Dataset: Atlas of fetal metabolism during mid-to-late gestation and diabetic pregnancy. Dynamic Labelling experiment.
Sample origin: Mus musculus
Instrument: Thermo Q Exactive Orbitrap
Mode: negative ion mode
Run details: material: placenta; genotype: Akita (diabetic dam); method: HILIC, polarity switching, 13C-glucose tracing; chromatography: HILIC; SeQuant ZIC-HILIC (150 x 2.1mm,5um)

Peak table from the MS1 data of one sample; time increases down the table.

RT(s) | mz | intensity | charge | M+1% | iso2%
287 | 171.0761 | 1.4e5 | - | - | -
287 | 81.0444 | 1.2e5 | - | - | -
287 | 160.0600 | 1.2e5 | - | - | -
287 | 196.0273 | 1.0e5 | - | - | -
287 | 198.9906 | 1.0e5 | - | - | -
287 | 181.0353 | 9.5e4 | - | - | -
287 | 128.0702 | 8.7e4 | - | - | -
287 | 297.0039 | 8.6e4 | - | - | -
287 | 125.0342 | 8.3e4 | - | - | -
287 | 281.0300 | 7.8e4 | - | - | -
287 | 512.1839 | 7.1e4 | - | - | -
287 | 141.0655 | 7.0e4 | - | - | -
287 | 103.0386 | 6.8e4 | - | - | -
287 | 746.3418 | 6.5e4 | - | - | -
287 | 142.0648 | 6.1e4 | - | - | -
287 | 629.2627 | 5.9e4 | - | - | -
287 | 534.1660 | 5.4e4 | - | - | -
287 | 159.0913 | 4.8e4 | - | - | -
287 | 863.4202 | 4.6e4 | - | - | -
287 | 249.0064 | 4.5e4 | - | - | -
287 | 157.0968 | 4.4e4 | - | - | -
287 | 278.0271 | 4.3e4 | - | - | -
287 | 450.1844 | 3.2e4 | - | - | -
287 | 154.0607 | 3.1e4 | - | - | -
287 | 395.1060 | 2.7e4 | - | - | -
287 | 147.0662 | 2.5e4 | - | - | -
287 | 143.0447 | 2.5e4 | - | - | -
287 | 333.1057 | 2.5e4 | - | - | -
287 | 239.9671 | 2.4e4 | - | - | -
287 | 162.9902 | 2.4e4 | - | - | -
287 | 211.0824 | 2.4e4 | - | - | -
287 | 244.9305 | 2.4e4 | - | - | -
287 | 267.0339 | 2.2e4 | - | - | -
287 | 167.0524 | 2.2e4 | - | - | -
287 | 78.9654 | 2.1e4 | - | - | -
287 | 266.9521 | 2.1e4 | - | - | -
287 | 226.1074 | 2.1e4 | - | - | -
287 | 255.1319 | 1.9e4 | - | - | -
287 | 96.9682 | 1.9e4 | - | - | -
287 | 172.0966 | 1.8e4 | - | - | -
287 | 199.1326 | 1.6e4 | - | - | -
287 | 125.0593 | 1.5e4 | - | - | -
290 | 216.0977 | 1.7e5 | - | - | -
290 | 253.0183 | 1.7e5 | - | - | -
290 | 433.0614 | 1.6e5 | 1 | 17 | 15
290 | 300.0093 | 1.4e5 | - | - | -
290 | 373.0980 | 1.2e5 | - | - | -
290 | 417.0877 | 1.1e5 | - | - | -
290 | 256.0195 | 1.0e5 | - | - | -
290 | 118.0495 | 8.1e4 | - | - | -
290 | 377.9831 | 6.9e4 | - | - | -
290 | 187.0962 | 6.2e4 | - | - | -
290 | 495.0617 | 5.9e4 | - | - | -
290 | 150.9456 | 5.1e4 | - | - | -
290 | 612.1401 | 4.9e4 | - | - | -
290 | 550.1400 | 4.9e4 | - | - | -
290 | 168.0400 | 4.8e4 | - | - | -
290 | 265.0200 | 4.5e4 | - | - | -
290 | 252.0218 | 4.2e4 | - | - | -
290 | 151.0173 | 4.0e4 | - | - | -
290 | 651.2450 | 3.9e4 | - | - | -
290 | 729.2197 | 3.9e4 | - | - | -
290 | 127.0498 | 3.9e4 | - | - | -
290 | 517.0434 | 3.8e4 | - | - | -
290 | 667.2185 | 3.8e4 | - | - | -
290 | 197.0113 | 3.4e4 | - | - | -
290 | 321.9910 | 3.2e4 | - | - | -
290 | 278.0014 | 3.2e4 | - | - | -
290 | 201.0867 | 3.0e4 | - | - | -
290 | 116.0760 | 3.0e4 | - | - | -
290 | 262.9028 | 2.9e4 | - | - | -
290 | 846.2980 | 2.8e4 | - | - | -
290 | 173.9616 | 2.7e4 | - | - | -
290 | 158.1252 | 2.7e4 | - | - | -
290 | 127.0135 | 2.4e4 | - | - | -
290 | 572.1218 | 2.4e4 | - | - | -
290 | 227.1025 | 2.3e4 | - | - | -
290 | 221.1535 | 2.0e4 | - | - | -
290 | 751.2014 | 2.0e4 | - | - | -
290 | 328.0641 | 2.0e4 | - | - | -
290 | 238.0379 | 1.9e4 | - | - | -
290 | 127.9712 | 1.9e4 | - | - | -
290 | 168.0569 | 1.7e4 | - | - | -
293 | 188.9807 | 2.1e5 | - | - | -
293 | 260.9047 | 1.9e5 | - | - | -
293 | 108.0188 | 1.5e5 | - | - | -
293 | 337.9650 | 1.5e5 | - | - | -
293 | 152.0217 | 1.2e5 | - | - | -
293 | 415.9389 | 8.4e4 | - | - | -
293 | 433.1922 | 7.2e4 | - | - | -
293 | 293.9755 | 5.8e4 | - | - | -
293 | 271.9935 | 5.7e4 | - | - | -
293 | 113.0230 | 5.7e4 | - | - | -
293 | 533.0172 | 5.1e4 | - | - | -
293 | 253.9830 | 5.0e4 | - | - | -
293 | 307.0833 | 5.0e4 | - | - | -
293 | 399.9650 | 4.7e4 | - | - | -
293 | 650.0963 | 4.4e4 | - | - | -
293 | 389.0720 | 4.0e4 | - | - | -
293 | 246.1084 | 3.8e4 | - | - | -
293 | 338.1081 | 3.2e4 | - | - | -
293 | 455.0436 | 3.0e4 | - | - | -
293 | 634.1221 | 2.8e4 | - | - | -
293 | 212.0293 | 2.8e4 | - | - | -
293 | 192.1016 | 2.7e4 | - | - | -
293 | 767.1746 | 2.6e4 | - | - | -
293 | 228.9736 | 2.5e4 | - | - | -
293 | 199.0600 | 2.5e4 | - | - | -
293 | 554.9995 | 2.4e4 | - | - | -
293 | 170.0809 | 2.2e4 | - | - | -
293 | 197.8961 | 2.1e4 | - | - | -
293 | 185.1105 | 2.1e4 | - | - | -
293 | 226.9593 | 2.1e4 | - | - | -
296 | 353.9387 | 1.5e5 | - | - | -
296 | 205.0817 | 1.3e5 | - | - | -
296 | 151.0185 | 6.4e4 | - | - | -
296 | 151.0312 | 4.7e4 | - | - | -
296 | 309.9492 | 3.9e4 | - | - | -
296 | 437.9210 | 3.9e4 | - | - | -
296 | 244.9474 | 3.5e4 | - | - | -
296 | 343.1133 | 3.0e4 | - | - | -
296 | 355.9368 | 3.0e4 | - | - | -
296 | 294.1781 | 2.4e4 | - | - | -
296 | 375.9202 | 2.3e4 | - | - | -
296 | 202.0821 | 2.1e4 | - | - | -
296 | 251.0762 | 1.9e4 | - | - | -
296 | 348.8971 | 1.8e4 | - | - | -
296 | 153.0906 | 1.5e4 | - | - | -
296 | 108.0440 | 1.4e4 | - | - | -
299 | 108.0280 | 6.2e4 | - | - | -
299 | 453.8950 | 4.6e4 | - | - | -
299 | 177.0392 | 3.2e4 | - | - | -
302 | 119.0334 | 9.4e4 | - | - | -
302 | 208.9846 | 8.0e4 | - | - | -
302 | 226.9951 | 4.7e4 | - | - | -
302 | 302.0540 | 4.3e4 | - | - | -
302 | 152.0469 | 3.4e4 | - | - | -
302 | 166.0604 | 2.6e4 | - | - | -
302 | 376.1167 | 2.4e4 | - | - | -
305 | 136.0389 | 1.5e5 | - | - | -
305 | 110.0597 | 9.4e4 | - | - | -
305 | 269.8791 | 5.6e4 | - | - | -
305 | 192.0055 | 4.3e4 | - | - | -
305 | 256.0584 | 3.7e4 | - | - | -
305 | 407.7905 | 2.9e4 | - | - | -
305 | 90.9344 | 2.8e4 | - | - | -
305 | 206.9102 | 2.1e4 | - | - | -
305 | 240.1423 | 1.9e4 | - | - | -
305 | 198.9985 | 1.6e4 | - | - | -
305 | 94.9824 | 1.5e4 | - | - | -
308 | 154.0495 | 1.7e5 | - | - | -
308 | 91.0286 | 5.2e4 | - | - | -
308 | 292.1658 | 4.4e4 | - | - | -
308 | 247.9723 | 2.8e4 | - | - | -
308 | 618.6472 | 2.6e4 | - | - | -
308 | 326.8503 | 2.3e4 | - | - | -
308 | 122.0340 | 2.3e4 | - | - | -
308 | 132.9220 | 2.2e4 | - | - | -
308 | 464.7616 | 2.2e4 | - | - | -
308 | 329.9179 | 2.1e4 | - | - | -
308 | 382.8167 | 1.8e4 | - | - | -
308 | 138.0657 | 1.7e4 | - | - | -
308 | 138.0546 | 1.4e4 | - | - | -
308 | 131.0699 | 1.4e4 | - | - | -
312 | 163.0597 | 1.5e5 | - | - | -
312 | 169.0006 | 9.5e4 | - | - | -
312 | 222.0971 | 8.9e4 | - | - | -
312 | 131.0448 | 6.5e4 | - | - | -
312 | 138.9691 | 4.7e4 | - | - | -
312 | 536.7021 | 3.5e4 | - | - | -
312 | 175.0609 | 3.4e4 | - | - | -
312 | 241.0931 | 3.1e4 | - | - | -
312 | 306.9133 | 2.9e4 | - | - | -
312 | 224.9673 | 2.7e4 | - | - | -
312 | 132.8663 | 2.4e4 | - | - | -
312 | 160.0502 | 1.7e4 | - | - | -
312 | 97.0281 | 1.7e4 | - | - | -
312 | 215.0549 | 1.6e4 | - | - | -
312 | 119.0236 | 1.4e4 | - | - | -
315 | 242.0772 | 1.6e5 | - | - | -
315 | 271.1057 | 8.1e4 | - | - | -
315 | 195.0529 | 5.1e4 | - | - | -
315 | 193.0704 | 5.1e4 | - | - | -
315 | 270.0644 | 4.8e4 | - | - | -
315 | 123.9006 | 4.0e4 | - | - | -
315 | 325.8454 | 3.8e4 | - | - | -
315 | 280.0331 | 3.7e4 | - | - | -
315 | 116.9537 | 3.2e4 | - | - | -
315 | 244.9049 | 2.4e4 | - | - | -
315 | 220.0816 | 2.4e4 | - | - | -
315 | 156.0649 | 2.4e4 | - | - | -
315 | 324.0717 | 2.3e4 | - | - | -
315 | 463.7566 | 2.3e4 | - | - | -
315 | 100.0026 | 1.6e4 | - | - | -
315 | 208.0967 | 1.4e4 | - | - | -
318 | 260.8788 | 1.8e5 | - | - | -
318 | 391.5698 | 1.7e5 | 2 | 30 | -
318 | 784.1473 | 1.6e5 | 1 | 31 | -
318 | 216.0268 | 1.6e5 | - | - | -
318 | 172.0367 | 1.2e5 | - | - | -
318 | 139.0418 | 1.1e5 | - | - | -
318 | 281.0172 | 1.1e5 | - | - | -
318 | 138.0384 | 9.3e4 | - | - | -
318 | 480.7356 | 7.0e4 | - | - | -
318 | 290.0872 | 5.4e4 | - | - | -
318 | 144.0652 | 5.2e4 | - | - | -
318 | 132.0287 | 4.7e4 | - | - | -
318 | 458.7543 | 4.2e4 | - | - | -
318 | 117.0673 | 3.8e4 | - | - | -
318 | 180.9879 | 3.6e4 | - | - | -
318 | 228.0866 | 3.6e4 | - | - | -
318 | 255.0875 | 3.4e4 | - | - | -
318 | 344.8219 | 3.4e4 | - | - | -
318 | 127.0386 | 2.9e4 | - | - | -
318 | 528.0516 | 2.8e4 | - | - | -
318 | 482.7335 | 2.5e4 | - | - | -
318 | 408.7592 | 2.1e4 | - | - | -
318 | 652.5931 | 2.1e4 | - | - | -
318 | 545.7024 | 2.1e4 | - | - | -
318 | 133.0392 | 2.0e4 | - | - | -
318 | 184.9281 | 1.8e4 | - | - | -
318 | 116.9271 | 1.7e4 | - | - | -
318 | 74.9893 | 1.6e4 | - | - | -
318 | 218.9835 | 1.5e4 | - | - | -
318 | 158.9489 | 1.3e4 | - | - | -
321 | 342.8240 | 1.6e5 | - | - | -
321 | 496.7096 | 1.6e5 | - | - | -
321 | 360.7960 | 1.4e5 | - | - | -
321 | 194.9067 | 1.0e5 | - | - | -
321 | 320.8423 | 8.6e4 | - | - | -
321 | 398.7903 | 7.8e4 | - | - | -
321 | 498.7077 | 6.6e4 | - | - | -
321 | 116.0751 | 6.3e4 | - | - | -
321 | 283.0678 | 4.9e4 | - | - | -
321 | 634.6211 | 4.3e4 | - | - | -
321 | 596.6652 | 3.9e4 | - | - | -
321 | 570.6463 | 3.0e4 | - | - | -
321 | 554.6736 | 3.0e4 | - | - | -
321 | 183.0398 | 2.9e4 | - | - | -
321 | 186.1122 | 2.6e4 | - | - | -
321 | 262.8769 | 2.6e4 | - | - | -
321 | 636.6194 | 2.6e4 | - | - | -
321 | 400.7886 | 2.4e4 | - | - | -
321 | 202.1184 | 2.4e4 | - | - | -
321 | 326.8139 | 2.1e4 | - | - | -
321 | 220.8973 | 1.8e4 | - | - | -
321 | 272.8458 | 1.6e4 | - | - | -
321 | 126.9035 | 1.6e4 | - | - | -
325 | 512.6832 | 1.8e5 | - | - | -
325 | 278.8508 | 1.4e5 | - | - | -
325 | 254.8706 | 1.2e5 | - | - | -
325 | 341.8190 | 1.2e5 | - | - | -
325 | 432.7359 | 1.1e5 | - | - | -
325 | 474.7279 | 9.4e4 | - | - | -
325 | 514.6811 | 8.7e4 | - | - | -
325 | 416.7625 | 8.5e4 | - | - | -
325 | 222.0195 | 7.9e4 | - | - | -
325 | 203.9071 | 7.2e4 | - | - | -
325 | 552.6758 | 6.6e4 | - | - | -
325 | 270.8477 | 6.5e4 | - | - | -
325 | 439.7384 | 6.4e4 | - | - | -
325 | 125.9584 | 6.3e4 | - | - | -
325 | 423.7647 | 6.3e4 | - | - | -
325 | 277.0854 | 5.5e4 | - | - | -
325 | 568.6493 | 4.7e4 | - | - | -
325 | 479.7308 | 4.3e4 | - | - | -
325 | 612.6393 | 4.0e4 | - | - | -
325 | 266.0098 | 3.7e4 | - | - | -
325 | 476.7258 | 3.6e4 | - | - | -
325 | 296.8229 | 3.6e4 | - | - | -
325 | 392.7830 | 3.5e4 | - | - | -
325 | 343.8172 | 3.4e4 | - | - | -
325 | 378.7678 | 3.3e4 | - | - | -
325 | 650.5945 | 3.1e4 | - | - | -
325 | 256.8691 | 3.0e4 | - | - | -
325 | 495.7046 | 2.8e4 | - | - | -
325 | 438.7699 | 2.7e4 | - | - | -
325 | 238.8966 | 2.7e4 | - | - | -
325 | 536.7266 | 2.7e4 | - | - | -
325 | 425.7626 | 2.4e4 | - | - | -
325 | 574.6830 | 2.4e4 | - | - | -
325 | 263.8711 | 2.3e4 | - | - | -
325 | 441.8770 | 2.2e4 | - | - | -
325 | 81.9686 | 2.1e4 | - | - | -
325 | 577.6497 | 2.1e4 | - | - | -
325 | 322.8403 | 2.0e4 | - | - | -
325 | 97.9635 | 1.8e4 | - | - | -
325 | 425.9030 | 1.8e4 | - | - | -
325 | 539.6941 | 1.7e4 | - | - | -
328 | 357.7931 | 2.2e5 | - | - | -
328 | 237.8634 | 1.8e5 | - | - | -
328 | 303.8249 | 1.4e5 | - | - | -
328 | 150.0406 | 1.3e5 | - | - | -
328 | 298.8605 | 1.3e5 | - | - | -
328 | 240.8564 | 1.2e5 | - | - | -
328 | 210.8807 | 1.0e5 | - | - | -
328 | 338.8139 | 1.0e5 | - | - | -
328 | 103.0022 | 8.4e4 | - | - | -
328 | 359.7912 | 7.4e4 | - | - | -
328 | 238.8635 | 7.3e4 | - | - | -
328 | 133.0126 | 6.4e4 | - | - | -
328 | 236.8475 | 5.5e4 | - | - | -
328 | 258.1813 | 5.4e4 | - | - | -
328 | 401.7826 | 5.4e4 | - | - | -
328 | 124.9866 | 5.3e4 | - | - | -
328 | 143.0447 | 5.0e4 | - | - | -
328 | 187.9966 | 4.6e4 | - | - | -
328 | 317.8216 | 4.2e4 | - | - | -
328 | 116.9540 | 4.0e4 | - | - | -
328 | 163.0233 | 3.9e4 | - | - | -
328 | 366.7933 | 3.7e4 | - | - | -
328 | 303.9655 | 3.5e4 | - | - | -
328 | 141.9533 | 3.0e4 | - | - | -
328 | 300.8585 | 2.9e4 | - | - | -
328 | 441.7364 | 2.8e4 | - | - | -
328 | 212.8788 | 2.3e4 | - | - | -
328 | 516.6797 | 2.1e4 | - | - | -
328 | 614.6376 | 2.1e4 | - | - | -
328 | 221.8792 | 2.0e4 | - | - | -
328 | 376.8088 | 2.0e4 | - | - | -
331 | 174.0394 | 1.2e5 | - | - | -
331 | 411.8995 | 1.1e5 | - | - | -
331 | 339.9591 | 9.8e4 | - | - | -
331 | 214.1073 | 7.3e4 | - | - | -
331 | 348.0856 | 7.0e4 | - | - | -
331 | 395.9256 | 5.9e4 | - | - | -
331 | 141.9786 | 4.4e4 | - | - | -
331 | 116.9623 | 4.0e4 | - | - | -
331 | 286.1874 | 2.7e4 | - | - | -
331 | 359.9316 | 2.7e4 | - | - | -
331 | 233.0768 | 2.5e4 | - | - | -
331 | 134.9687 | 2.4e4 | - | - | -
331 | 200.9079 | 2.2e4 | - | - | -
334 | 163.0386 | 1.9e5 | - | - | -
334 | 282.9883 | 1.5e5 | - | - | -
334 | 258.0140 | 1.2e5 | - | - | -
334 | 448.7041 | 1.0e5 | - | - | -
334 | 164.0373 | 9.7e4 | - | - | -
334 | 450.7017 | 9.4e4 | - | - | -
334 | 350.7848 | 9.1e4 | - | - | -
334 | 256.0585 | 8.9e4 | - | - | -
334 | 119.0487 | 8.5e4 | - | - | -
334 | 368.7562 | 8.0e4 | - | - | -
334 | 375.7591 | 7.2e4 | - | - | -
334 | 352.7828 | 5.9e4 | - | - | -
334 | 177.0391 | 5.9e4 | - | - | -
334 | 434.7274 | 4.4e4 | - | - | -
334 | 299.0623 | 4.2e4 | - | - | -
334 | 107.0488 | 4.2e4 | - | - | -
334 | 506.6653 | 3.4e4 | - | - | -
334 | 194.0670 | 3.3e4 | - | - | -
334 | 417.1782 | 2.6e4 | - | - | -
334 | 488.6960 | 2.5e4 | - | - | -
334 | 258.0554 | 2.4e4 | - | - | -
338 | 287.0511 | 2.0e5 | 1 | 13 | -
338 | 291.9541 | 1.8e5 | - | - | -
338 | 260.9424 | 1.7e5 | - | - | -
338 | 366.7586 | 1.6e5 | - | - | -
338 | 255.9953 | 1.5e5 | - | - | -
338 | 296.8159 | 1.4e5 | - | - | -
338 | 212.8728 | 1.3e5 | - | - | -
338 | 187.1074 | 1.2e5 | - | - | -
338 | 272.8369 | 9.1e4 | - | - | -
338 | 189.0016 | 8.3e4 | - | - | -
338 | 342.8876 | 7.4e4 | - | - | -
338 | 314.7881 | 7.1e4 | - | - | -
338 | 245.1131 | 7.0e4 | - | - | -
338 | 293.8139 | 6.0e4 | - | - | -
338 | 214.8701 | 5.6e4 | - | - | -
338 | 278.8442 | 4.1e4 | - | - | -
338 | 377.7566 | 4.0e4 | - | - | -
338 | 295.8118 | 3.2e4 | - | - | -
338 | 410.7486 | 3.0e4 | - | - | -
338 | 232.8422 | 2.5e4 | - | - | -
341 | 191.0548 | 2.2e5 | - | - | -
341 | 230.8443 | 1.9e5 | - | - | -
341 | 386.7222 | 1.4e5 | - | - | -
341 | 168.0169 | 1.3e5 | - | - | -
341 | 278.9084 | 1.3e5 | - | - | -
341 | 124.0137 | 1.2e5 | - | - | -
341 | 172.9843 | 9.6e4 | - | - | -
341 | 166.0118 | 7.9e4 | - | - | -
341 | 132.8663 | 6.5e4 | - | - | -
341 | 370.7469 | 5.7e4 | - | - | -
341 | 211.0824 | 5.2e4 | - | - | -
341 | 274.8344 | 4.6e4 | - | - | -
341 | 116.0599 | 4.0e4 | - | - | -
341 | 74.9605 | 3.2e4 | - | - | -
341 | 101.9316 | 3.0e4 | - | - | -
341 | 253.0919 | 2.6e4 | - | - | -
341 | 232.0929 | 1.9e4 | - | - | -
344 | 248.8103 | 2.2e5 | - | - | -
344 | 302.7795 | 1.9e5 | - | - | -
344 | 246.0561 | 1.8e5 | - | - | -
344 | 136.9212 | 1.7e5 | - | - | -
344 | 174.8775 | 1.6e5 | - | - | -
344 | 96.9683 | 1.4e5 | - | - | -
344 | 228.9922 | 1.3e5 | - | - | -
344 | 115.9473 | 1.2e5 | - | - | -
344 | 99.9347 | 1.1e5 | - | - | -
